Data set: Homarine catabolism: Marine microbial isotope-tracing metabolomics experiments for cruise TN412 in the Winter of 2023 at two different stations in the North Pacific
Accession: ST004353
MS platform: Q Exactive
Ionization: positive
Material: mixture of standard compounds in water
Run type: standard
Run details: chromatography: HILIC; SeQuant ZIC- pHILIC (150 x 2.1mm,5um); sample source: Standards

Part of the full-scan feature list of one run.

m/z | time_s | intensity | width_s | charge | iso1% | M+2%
116.071 | 659 | 1.4e6 | 10 | 1 | 6 | -
180.087 | 663 | 2.5e6 | 16 | 1 | 6 | 1
222.097 | 663 | 4.1e6 | 11 | 1 | 8 | 1
205.071 | 663 | 2.5e6 | 11 | 1 | 9 | 1
227.053 | 663 | 1.6e6 | 8 | 1 | 8 | -
100.025 | 663 | 4.2e5 | 16 | - | - | -
105.055 | 663 | 1.8e5 | 13 | - | - | -
193.089 | 664 | 9.8e6 | 16 | 1 | 8 | 5
87.045 | 664 | 2.9e6 | 13 | 1 | 5 | -
131.070 | 664 | 2.4e6 | 17 | 1 | 6 | -
119.034 | 664 | 2.2e6 | 11 | 1 | 4 | -
101.024 | 664 | 1.5e6 | 11 | 1 | 5 | -
268.067 | 664 | 6.7e5 | 12 | 1 | 20 | 17
250.129 | 664 | 6.1e5 | 10 | 1 | 11 | -
62.061 | 664 | 5.2e5 | 21 | - | - | -
258.110 | 665 | 2.2e5 | 11 | - | - | -
97.992 | 669 | 2.9e5 | 34 | - | - | -
120.066 | 674 | 2.2e6 | 10 | 1 | 4 | -
74.061 | 674 | 4.2e5 | 11 | - | - | -
102.055 | 675 | 3.2e5 | 16 | 1 | 6 | -
118.087 | 676 | 6.8e5 | 39 | - | - | -
252.108 | 681 | 3.5e6 | 14 | 1 | 10 | 2
234.097 | 681 | 5.9e5 | 14 | 1 | 12 | -
132.066 | 685 | 2.7e5 | 3 | - | - | -
237.987 | 685 | 1.6e5 | 27 | - | - | -
179.074 | 687 | 6.9e6 | 11 | 1 | 7 | 5
141.001 | 687 | 2.0e5 | 57 | - | - | -
220.064 | 687 | 2.0e5 | 11 | - | - | -
117.055 | 687 | 7.1e5 | 10 | - | - | -
86.061 | 687 | 3.1e5 | 5 | - | - | -
110.072 | 692 | 1.8e6 | 18 | - | - | -
156.077 | 693 | 5.2e6 | 18 | 1 | 7 | -
194.078 | 693 | 2.1e5 | 8 | - | - | -
134.081 | 693 | 2.0e5 | 6 | - | - | -
95.044 | 694 | 1.6e5 | 62 | - | - | -
236.088 | 695 | 1.6e5 | 8 | - | - | -
114.055 | 696 | 1.9e5 | 11 | - | - | -
132.066 | 697 | 1.1e7 | 11 | 1 | 5 | 1
90.056 | 697 | 2.2e6 | 12 | 1 | 4 | -
86.061 | 697 | 1.1e6 | 12 | 1 | 7 | -
114.067 | 697 | 6.0e5 | 11 | 1 | 6 | -
132.077 | 698 | 8.1e7 | 10 | 1 | 4 | -
133.074 | 698 | 8.3e5 | 10 | - | - | -
104.107 | 698 | 4.6e5 | 10 | - | - | -
203.115 | 698 | 2.1e5 | 13 | - | - | -
68.050 | 698 | 1.8e5 | 9 | - | - | -
258.110 | 698 | 1.9e7 | 11 | 1 | 9 | 1
321.106 | 699 | 2.4e5 | 11 | 1 | 23 | -
220.082 | 700 | 4.3e6 | 11 | 1 | 9 | 1
290.135 | 700 | 3.4e6 | 11 | 1 | 12 | -
283.078 | 700 | 3.4e5 | 13 | 1 | 17 | 15
312.104 | 700 | 2.1e5 | 14 | 1 | 19 | -
118.087 | 707 | 6.3e5 | 24 | - | - | -
144.982 | 708 | 2.3e5 | 8 | - | - | -
241.019 | 711 | 1.7e5 | 92 | - | - | -
97.992 | 717 | 4.3e5 | 71 | - | - | -
147.076 | 718 | 8.0e6 | 13 | 1 | 6 | 1
203.115 | 718 | 2.8e5 | 15 | 2 | 23 | -
130.050 | 719 | 4.8e6 | 13 | 1 | 5 | 1
84.045 | 720 | 1.3e6 | 13 | - | - | -
133.061 | 726 | 9.3e5 | 14 | 1 | 5 | -
360.150 | 731 | 8.9e5 | 13 | 1 | 17 | 3
365.106 | 731 | 3.6e5 | 11 | - | - | -
365.093 | 733 | 2.3e5 | 11 | - | - | -
345.078 | 736 | 1.5e6 | 15 | 1 | 13 | 4
118.087 | 736 | 5.6e5 | 73 | - | - | -
88.076 | 736 | 2.5e5 | 38 | - | - | -
230.102 | 736 | 2.3e5 | 10 | 1 | 10 | -
168.044 | 739 | 4.1e6 | 11 | 1 | 3 | 4
83.061 | 740 | 9.0e5 | 253 | - | - | -
122.073 | 741 | 6.1e5 | 21 | - | - | -
165.071 | 741 | 1.6e5 | 349 | - | - | -
231.040 | 742 | 3.2e5 | 10 | 1 | 13 | -
124.070 | 744 | 1.9e5 | 22 | - | - | -
106.050 | 748 | 7.6e5 | 13 | 1 | 4 | -
97.992 | 748 | 4.8e5 | 25 | - | - | -
76.040 | 748 | 2.1e5 | 11 | - | - | -
180.062 | 750 | 1.6e5 | 10 | 1 | 12 | 14
308.091 | 751 | 7.6e5 | 11 | 1 | 12 | 5
144.982 | 755 | 2.4e5 | 239 | - | - | -
148.061 | 761 | 2.2e6 | 10 | 1 | 6 | 1
130.050 | 761 | 4.9e5 | 10 | 1 | 6 | -
84.045 | 761 | 3.8e5 | 10 | 1 | 8 | -
75.056 | 761 | 1.8e5 | 218 | - | - | -
355.074 | 762 | 6.2e5 | 20 | 1 | 13 | -
176.103 | 765 | 4.0e6 | 11 | 1 | 6 | 1
159.077 | 765 | 2.9e6 | 11 | 1 | 6 | 1
113.071 | 765 | 3.5e5 | 10 | 1 | 5 | -
74.097 | 766 | 9.7e5 | 796 | - | - | -
239.099 | 766 | 1.7e5 | 10 | 1 | 15 | 18
184.073 | 771 | 9.6e6 | 13 | 1 | 6 | 1
265.080 | 771 | 2.3e5 | 14 | 1 | 19 | 16
399.145 | 772 | 8.4e5 | 18 | 1 | 18 | -
134.045 | 777 | 5.6e5 | 10 | - | - | -
269.063 | 779 | 5.5e5 | 13 | 1 | 8 | 14
97.992 | 783 | 5.1e5 | 17 | - | - | -
239.022 | 786 | 4.5e5 | 93 | - | - | -
225.021 | 786 | 2.8e5 | 135 | - | - | -
199.042 | 786 | 2.4e5 | 97 | - | - | -
181.031 | 788 | 1.4e6 | 157 | - | - | -
183.029 | 788 | 3.8e5 | 158 | - | - | -
313.000 | 789 | 2.3e5 | 98 | - | - | -
158.015 | 789 | 2.0e5 | 125 | - | - | -
240.022 | 789 | 1.6e5 | 90 | - | - | -
273.119 | 790 | 3.6e5 | 12 | 1 | 13 | -
97.992 | 792 | 4.7e5 | 9 | - | - | -
241.031 | 798 | 9.4e5 | 12 | 1 | 6 | 9
205.046 | 798 | 3.8e5 | 11 | - | - | -
177.051 | 799 | 4.2e5 | 11 | - | - | -
322.026 | 799 | 2.0e5 | 12 | - | - | -
223.056 | 800 | 1.8e6 | 11 | 1 | 11 | 14
182.030 | 800 | 8.6e5 | 11 | - | - | -
300.057 | 800 | 6.0e5 | 8 | 1 | 21 | 13
399.026 | 800 | 4.7e5 | 8 | 1 | 41 | 28
259.030 | 800 | 3.5e5 | 9 | 1 | 15 | 14
377.057 | 800 | 1.8e5 | 8 | 1 | 26 | 14
241.067 | 800 | 1.8e5 | 10 | 1 | 21 | 15
200.041 | 801 | 4.5e5 | 12 | - | - | -
539.020 | 801 | 1.9e5 | 8 | - | - | -
263.037 | 805 | 3.9e5 | 17 | 1 | 30 | -
92.037 | 809 | 4.5e5 | 47 | - | - | -
118.087 | 810 | 4.7e5 | 26 | - | - | -
97.992 | 813 | 4.9e5 | 32 | - | - | -
92.037 | 815 | 4.1e5 | 33 | - | - | -
166.065 | 825 | 7.4e5 | 331 | 1 | 8 | -
114.092 | 825 | 3.7e5 | 155 | - | - | -
87.045 | 825 | 2.4e5 | 9 | - | - | -
206.103 | 825 | 2.3e5 | 10 | 1 | 12 | -
181.031 | 826 | 1.5e6 | 413 | - | - | -
239.022 | 826 | 4.7e5 | 106 | - | - | -
199.042 | 826 | 2.8e5 | 336 | - | - | -
310.150 | 826 | 2.2e5 | 10 | 1 | 17 | -
240.022 | 826 | 1.9e5 | 106 | - | - | -
62.061 | 830 | 2.5e6 | 27 | 1 | 3 | -
312.041 | 831 | 3.4e5 | 23 | - | - | -
123.041 | 831 | 1.3e7 | 879 | 1 | 13 | -
164.067 | 831 | 5.1e6 | 332 | 1 | 11 | -
118.087 | 831 | 4.8e5 | 5 | - | - | -
241.019 | 831 | 1.9e5 | 108 | - | - | -
205.071 | 835 | 5.8e5 | 10 | 1 | 9 | 4
85.029 | 835 | 4.6e5 | 10 | - | - | -
307.102 | 835 | 3.8e5 | 10 | 1 | 14 | -
103.039 | 835 | 2.7e5 | 10 | - | - | -
352.160 | 835 | 2.2e5 | 10 | 1 | 15 | -
122.007 | 835 | 1.9e5 | 68 | - | - | -
324.129 | 836 | 1.0e6 | 11 | 1 | 13 | 3
118.087 | 836 | 5.2e5 | 5 | - | - | -
94.046 | 838 | 1.0e6 | 851 | - | - | -
97.992 | 840 | 5.2e5 | 45 | - | - | -
88.076 | 840 | 2.7e5 | 194 | - | - | -
104.071 | 841 | 4.2e5 | 12 | 1 | 5 | -
109.029 | 841 | 1.6e5 | 13 | - | - | -
104.107 | 842 | 3.7e7 | 18 | 1 | 0 | -
105.111 | 842 | 2.1e6 | 18 | 1 | 4 | -
125.038 | 842 | 2.0e6 | 868 | - | - | -
183.029 | 847 | 4.1e5 | 340 | - | - | -
197.009 | 847 | 1.6e5 | 178 | - | - | -
92.037 | 850 | 3.9e5 | 35 | - | - | -
118.087 | 851 | 5.0e5 | 24 | - | - | -
104.071 | 857 | 3.9e5 | 16 | - | - | -
291.130 | 858 | 8.8e5 | 11 | 1 | 10 | -
75.056 | 865 | 1.9e5 | 116 | - | - | -
118.087 | 869 | 4.5e5 | 30 | - | - | -
104.071 | 869 | 4.1e5 | 11 | - | - | -
237.987 | 873 | 1.8e5 | 105 | - | - | -
92.037 | 890 | 3.5e5 | 21 | - | - | -
97.992 | 899 | 5.0e5 | 46 | - | - | -
114.092 | 900 | 4.0e5 | 80 | - | - | -
118.087 | 902 | 4.1e5 | 23 | - | - | -
104.071 | 902 | 3.8e5 | 13 | - | - | -
95.044 | 905 | 1.7e5 | 289 | - | - | -
166.046 | 906 | 5.6e5 | 332 | - | - | -
104.071 | 907 | 3.7e5 | 15 | - | - | -
98.072 | 915 | 2.0e5 | 402 | - | - | -
202.997 | 919 | 4.7e5 | 17 | 1 | 13 | 13
244.024 | 919 | 3.6e5 | 15 | 1 | 13 | 18
75.056 | 919 | 1.9e5 | 62 | - | - | -
104.071 | 922 | 3.3e5 | 7 | - | - | -
97.992 | 925 | 4.8e5 | 14 | - | - | -
92.037 | 928 | 3.3e5 | 17 | - | - | -
118.087 | 932 | 4.2e5 | 28 | - | - | -
62.061 | 932 | 3.7e5 | 75 | - | - | -
104.071 | 939 | 3.6e5 | 32 | - | - | -
97.992 | 941 | 4.9e5 | 22 | - | - | -
61.040 | 953 | 3.2e5 | 152 | - | - | -
82.538 | 953 | 2.8e5 | 91 | - | - | -
75.056 | 958 | 1.8e5 | 96 | - | - | -
97.992 | 965 | 5.0e5 | 15 | - | - | -
104.071 | 965 | 3.5e5 | 17 | - | - | -
118.087 | 972 | 4.1e5 | 64 | - | - | -
104.071 | 976 | 3.2e5 | 6 | 1 | 6 | -
104.071 | 982 | 3.5e5 | 27 | - | - | -
92.037 | 991 | 3.2e5 | 115 | - | - | -
163.108 | 1004 | 3.2e5 | 25 | 1 | 9 | -
116.071 | 1004 | 2.7e5 | 22 | 1 | 9 | -
133.097 | 1006 | 5.4e5 | 19 | - | - | -
98.072 | 1010 | 2.1e5 | 59 | - | - | -
61.040 | 1014 | 3.2e5 | 72 | - | - | -
104.071 | 1018 | 3.6e5 | 35 | - | - | -
88.076 | 1018 | 2.4e5 | 145 | - | - | -
62.061 | 1019 | 2.5e5 | 43 | - | - | -
95.050 | 1020 | 1.6e5 | 7 | - | - | -
83.061 | 1025 | 5.2e5 | 37 | - | - | -
95.050 | 1031 | 1.7e5 | 5 | - | - | -
95.050 | 1041 | 1.6e5 | 9 | 1 | 8 | -
61.040 | 1044 | 3.9e5 | 29 | - | - | -
84.012 | 1045 | 2.8e5 | 334 | - | - | -
95.050 | 1046 | 2.0e5 | 7 | - | - | -
62.061 | 1052 | 2.4e5 | 30 | - | - | -
95.050 | 1054 | 1.8e5 | 7 | - | - | -
75.056 | 1054 | 2.0e5 | 13 | - | - | -
82.538 | 1057 | 3.2e5 | 35 | - | - | -
141.001 | 1059 | 4.1e5 | 127 | - | - | -
95.050 | 1059 | 1.7e5 | 6 | - | - | -
92.037 | 1060 | 2.9e5 | 33 | - | - | -
104.071 | 1065 | 3.3e5 | 24 | - | - | -
95.050 | 1067 | 2.0e5 | 7 | - | - | -
62.061 | 1072 | 2.2e5 | 35 | - | - | -
104.071 | 1075 | 3.2e5 | 41 | - | - | -
82.538 | 1075 | 3.0e5 | 20 | - | - | -
118.087 | 1077 | 3.7e5 | 25 | - | - | -
141.001 | 1080 | 3.9e5 | 42 | - | - | -
92.037 | 1084 | 2.6e5 | 51 | - | - | -
82.538 | 1085 | 3.1e5 | 14 | - | - | -
95.050 | 1085 | 1.9e5 | 13 | - | - | -
82.538 | 1094 | 3.3e5 | 8 | - | - | -
95.050 | 1097 | 1.8e5 | 7 | - | - | -
118.087 | 1103 | 3.2e5 | 21 | - | - | -
101.026 | 1103 | 1.9e5 | 26 | - | - | -
88.076 | 1111 | 1.9e5 | 6 | - | - | -
95.050 | 1113 | 2.2e5 | 15 | - | - | -
104.071 | 1116 | 2.7e5 | 4 | - | - | -
130.086 | 1116 | 2.1e5 | 19 | - | - | -
82.538 | 1118 | 3.0e5 | 28 | - | - | -
147.113 | 1119 | 3.6e5 | 19 | 1 | 9 | -
88.076 | 1119 | 2.3e5 | 15 | - | - | -
141.001 | 1122 | 3.9e5 | 37 | - | - | -
95.050 | 1123 | 2.1e5 | 8 | - | - | -
104.071 | 1126 | 3.5e5 | 17 | - | - | -
102.022 | 1126 | 2.2e5 | 211 | - | - | -
95.050 | 1132 | 1.8e5 | 5 | - | - | -
83.061 | 1133 | 3.8e5 | 7 | - | - | -
88.076 | 1133 | 2.0e5 | 13 | - | - | -
82.538 | 1135 | 3.0e5 | 49 | - | - | -
95.050 | 1138 | 2.3e5 | 15 | 1 | 10 | -
60.045 | 1142 | 1.7e5 | 226 | - | - | -
257.933 | 1148 | 1.4e6 | 12 | - | - | -
303.902 | 1148 | 2.3e5 | 12 | 1 | 14 | 15
118.087 | 1150 | 3.3e5 | 43 | - | - | -
62.061 | 1150 | 1.6e5 | 5 | - | - | -
88.076 | 1151 | 2.1e5 | 16 | - | - | -
95.050 | 1156 | 2.1e5 | 22 | - | - | -
175.119 | 1169 | 2.9e6 | 21 | 1 | 7 | -
83.061 | 1173 | 3.0e5 | 43 | - | - | -
75.056 | 1174 | 2.2e5 | 123 | - | - | -
62.061 | 1176 | 2.1e5 | 36 | - | - | -
95.050 | 1178 | 2.4e5 | 12 | - | - | -
88.076 | 1180 | 2.3e5 | 34 | - | - | -
118.087 | 1181 | 3.3e5 | 34 | - | - | -
104.071 | 1182 | 3.0e5 | 34 | - | - | -
82.538 | 1187 | 3.4e5 | 32 | - | - | -
95.050 | 1190 | 2.4e5 | 8 | - | - | -
118.087 | 1191 | 3.0e5 | 65 | - | - | -
102.022 | 1195 | 2.3e5 | 147 | - | - | -
141.000 | 1196 | 4.5e5 | 74 | - | - | -
104.071 | 1196 | 2.9e5 | 10 | - | - | -
95.050 | 1196 | 2.3e5 | 9 | - | - | -
62.061 | 1203 | 2.1e5 | 87 | - | - | -
75.056 | 1203 | 2.0e5 | 18 | - | - | -
88.076 | 1204 | 2.5e5 | 31 | - | - | -
104.071 | 1207 | 3.1e5 | 11 | - | - | -
92.037 | 1212 | 2.1e5 | 162 | - | - | -
83.061 | 1215 | 2.9e5 | 47 | - | - | -
104.071 | 1215 | 2.7e5 | 6 | - | - | -
95.050 | 1218 | 2.5e5 | 12 | - | - | -
82.538 | 1222 | 3.2e5 | 7 | - | - | -
95.050 | 1222 | 2.5e5 | 5 | - | - | -
104.071 | 1226 | 2.6e5 | 8 | - | - | -
104.071 | 1232 | 2.9e5 | 10 | - | - | -
95.050 | 1234 | 2.5e5 | 14 | - | - | -
104.071 | 1242 | 3.1e5 | 7 | - | - | -
83.061 | 1243 | 4.0e5 | 32 | - | - | -
95.050 | 1246 | 2.9e5 | 7 | - | - | -
88.076 | 1249 | 2.4e5 | 35 | - | - | -
82.538 | 1251 | 3.2e5 | 30 | - | - | -
104.071 | 1251 | 3.0e5 | 24 | - | - | -
141.000 | 1252 | 4.7e5 | 136 | - | - | -
60.045 | 1256 | 2.0e5 | 113 | - | - | -
95.050 | 1257 | 2.6e5 | 7 | - | - | -
158.015 | 1261 | 3.2e5 | 395 | - | - | -
95.050 | 1264 | 2.4e5 | 8 | - | - | -
88.076 | 1266 | 2.1e5 | 17 | - | - | -
95.050 | 1276 | 2.6e5 | 10 | - | - | -
88.076 | 1277 | 2.0e5 | 6 | 1 | 9 | -
60.045 | 1277 | 1.8e5 | 18 | - | - | -
118.035 | 1278 | 1.9e5 | 150 | - | - | -
88.076 | 1282 | 2.2e5 | 5 | - | - | -
118.087 | 1283 | 3.5e5 | 48 | - | - | -
237.987 | 1283 | 1.8e5 | 551 | - | - | -
83.061 | 1284 | 5.1e5 | 97 | - | - | -
75.056 | 1284 | 2.4e5 | 61 | - | - | -
104.071 | 1285 | 2.8e5 | 22 | - | - | -
60.045 | 1285 | 1.8e5 | 6 | - | - | -
62.061 | 1286 | 2.0e5 | 47 | - | - | -
88.076 | 1288 | 2.3e5 | 7 | - | - | -
95.050 | 1288 | 2.2e5 | 7 | - | - | -
95.050 | 1290 | 2.2e5 | 11 | - | - | -
102.022 | 1291 | 2.1e5 | 68 | - | - | -
98.072 | 1295 | 2.3e5 | 283 | - | - | -
88.076 | 1297 | 2.5e5 | 8 | - | - | -
95.050 | 1302 | 2.1e5 | 5 | - | - | -
104.071 | 1303 | 2.8e5 | 16 | - | - | -
88.076 | 1303 | 2.3e5 | 7 | - | - | -
104.071 | 1308 | 2.8e5 | 10 | - | - | -
95.050 | 1323 | 2.2e5 | 21 | - | - | -
75.056 | 1325 | 2.5e5 | 50 | - | - | -
158.015 | 1326 | 2.6e5 | 23 | - | - | -
95.050 | 1326 | 2.4e5 | 5 | - | - | -
118.087 | 1328 | 3.2e5 | 18 | - | - | -
139.018 | 1330 | 5.1e5 | 706 | - | - | -
98.072 | 1331 | 2.4e5 | 52 | - | - | -
118.087 | 1336 | 2.9e5 | 23 | - | - | -
95.050 | 1351 | 2.6e5 | 23 | - | - | -
88.076 | 1351 | 2.5e5 | 45 | - | - | -
95.050 | 1356 | 2.8e5 | 7 | - | - | -
118.087 | 1358 | 3.3e5 | 14 | - | - | -
104.071 | 1358 | 2.7e5 | 181 | - | - | -
98.072 | 1358 | 2.4e5 | 21 | - | - | -
62.061 | 1360 | 1.8e5 | 112 | - | - | -
95.050 | 1365 | 3.0e5 | 7 | - | - | -
118.087 | 1368 | 3.5e5 | 4 | - | - | -
118.087 | 1373 | 3.8e5 | 23 | - | - | -
102.022 | 1373 | 2.7e5 | 21 | - | - | -
143.040 | 1374 | 2.7e5 | 273 | - | - | -
118.035 | 1376 | 2.7e5 | 33 | - | - | -
98.072 | 1379 | 2.0e5 | 34 | - | - | -
143.049 | 1381 | 4.5e5 | 772 | - | - | -
95.086 | 1383 | 4.4e5 | 34 | - | - | -
102.022 | 1388 | 4.5e5 | 14 | - | - | -
313.000 | 1390 | 2.8e5 | 627 | - | - | -
269.011 | 1390 | 1.7e5 | 627 | - | - | -
119.069 | 1390 | 1.7e5 | 175 | - | - | -
141.051 | 1392 | 3.1e6 | 792 | 1 | 13 | 1
139.018 | 1392 | 4.2e5 | 90 | - | - | -
216.006 | 1393 | 1.7e5 | 60 | - | - | -
140.004 | 1395 | 3.8e5 | 76 | - | - | -
160.013 | 1395 | 1.7e5 | 76 | - | - | -
225.021 | 1396 | 3.3e5 | 631 | - | - | -
158.015 | 1399 | 5.6e5 | 114 | - | - | -
155.982 | 1399 | 2.1e5 | 492 | - | - | -
97.992 | 1400 | 7.9e5 | 525 | 1 | 3 | -
84.012 | 1400 | 4.2e5 | 136 | - | - | -
83.016 | 1401 | 3.1e5 | 5 | - | - | -
118.035 | 1404 | 4.3e5 | 28 | - | - | -
95.044 | 1405 | 1.6e5 | 325 | - | - | -
159.016 | 1407 | 1.6e5 | 71 | - | - | -
143.030 | 1408 | 2.6e5 | 117 | - | - | -
134.999 | 1408 | 2.0e5 | 115 | - | - | -
83.015 | 1415 | 3.5e5 | 6 | - | - | -
120.024 | 1422 | 2.1e5 | 106 | - | - | -
119.040 | 1422 | 1.6e5 | 141 | - | - | -
82.014 | 1430 | 2.4e6 | 141 | - | - | -
60.045 | 1430 | 4.2e5 | 53 | - | - | -
83.015 | 1430 | 3.5e5 | 41 | - | - | -
60.045 | 1438 | 4.8e5 | 6 | - | - | -
91.543 | 1439 | 1.8e5 | 18 | - | - | -
74.061 | 1440 | 2.2e5 | 35 | - | - | -
118.035 | 1440 | 5.2e5 | 40 | - | - | -
120.973 | 1444 | 3.3e5 | 25 | 1 | 15 | 19
82.538 | 1445 | 8.8e5 | 115 | - | - | -
122.007 | 1445 | 7.3e5 | 71 | 1 | 16 | -
128.954 | 1445 | 5.1e5 | 31 | - | - | -
60.045 | 1445 | 4.5e5 | 5 | - | - | -
119.069 | 1445 | 1.9e5 | 77 | - | - | -
100.025 | 1452 | 3.3e6 | 127 | - | - | -
102.022 | 1455 | 5.2e5 | 108 | - | - | -
83.016 | 1459 | 2.7e5 | 4 | - | - | -
118.035 | 1462 | 5.6e5 | 26 | - | - | -
60.045 | 1466 | 6.3e5 | 21 | - | - | -
88.076 | 1468 | 3.0e5 | 95 | - | - | -
101.026 | 1469 | 4.6e5 | 82 | - | - | -
77.039 | 1473 | 2.2e5 | 82 | - | - | -
118.035 | 1476 | 5.0e5 | 7 | - | - | -
85.077 | 1478 | 5.0e5 | 11 | - | - | -
75.056 | 1478 | 3.4e5 | 61 | - | - | -
120.973 | 1478 | 3.3e5 | 22 | - | - | -
103.087 | 1478 | 2.1e5 | 11 | - | - | -
101.071 | 1478 | 1.8e5 | 13 | - | - | -
88.076 | 1480 | 2.9e5 | 11 | - | - | -
62.982 | 1482 | 2.1e5 | 61 | - | - | -
244.935 | 1482 | 2.0e5 | 64 | 1 | 25 | -
128.954 | 1483 | 6.8e5 | 21 | - | - | -
186.944 | 1483 | 3.9e5 | 62 | - | - | -
226.936 | 1483 | 1.7e5 | 22 | - | - | -
120.973 | 1487 | 3.6e5 | 18 | - | - | -
118.035 | 1492 | 5.2e5 | 17 | - | - | -
85.077 | 1494 | 3.4e5 | 15 | - | - | -
140.004 | 1495 | 1.9e5 | 33 | - | - | -
